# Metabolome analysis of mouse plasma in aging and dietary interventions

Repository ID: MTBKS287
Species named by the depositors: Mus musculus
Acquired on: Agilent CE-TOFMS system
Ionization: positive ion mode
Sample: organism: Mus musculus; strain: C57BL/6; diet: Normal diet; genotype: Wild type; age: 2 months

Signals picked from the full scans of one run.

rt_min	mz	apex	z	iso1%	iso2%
18.88	64.975	2.7e3	-	-	-
18.92	147.041	4.9e3	-	-	-
18.93	297.246	2.4e3	-	-	-
18.94	413.323	3.9e3	-	-	-
18.94	67.484	2.4e3	-	-	-
18.95	153.035	7.1e3	-	-	-
18.96	425.213	6.5e3	-	-	-
18.96	101.009	2.3e3	-	-	-
18.97	66.432	5.7e3	-	-	-
18.97	116.996	5.3e3	-	-	-
18.97	162.991	4.2e3	-	-	-
18.97	205.080	2.4e3	-	-	-
18.97	101.013	2.3e3	-	-	-
18.98	66.230	7.9e3	-	-	-
18.98	87.080	2.7e3	-	-	-
18.98	97.203	2.4e3	-	-	-
18.98	267.229	2.3e3	-	-	-
18.99	132.066	9.0e3	-	-	-
19.01	67.171	3.5e3	-	-	-
19.03	68.017	4.4e3	-	-	-
19.04	93.050	4.2e3	-	-	-
19.05	153.031	7.4e3	-	-	-
19.07	129.029	8.3e3	-	-	-
19.08	66.615	4.6e3	-	-	-
19.09	147.041	4.5e3	-	-	-
19.09	68.023	4.1e3	-	-	-
19.11	65.973	8.8e3	-	-	-
19.13	67.484	2.3e3	-	-	-
19.14	66.024	8.5e3	-	-	-
19.14	83.149	2.7e3	-	-	-
19.14	267.235	2.6e3	-	-	-
19.16	64.016	3.0e3	-	-	-
19.16	84.963	2.6e3	-	-	-
19.17	116.986	5.2e3	-	-	-
19.17	67.351	2.5e3	-	-	-
19.17	165.015	2.4e3	-	-	-
19.17	101.009	2.4e3	-	-	-
19.19	66.437	5.8e3	-	-	-
19.22	307.087	5.0e3	2	31	-
19.23	129.033	8.1e3	-	-	-
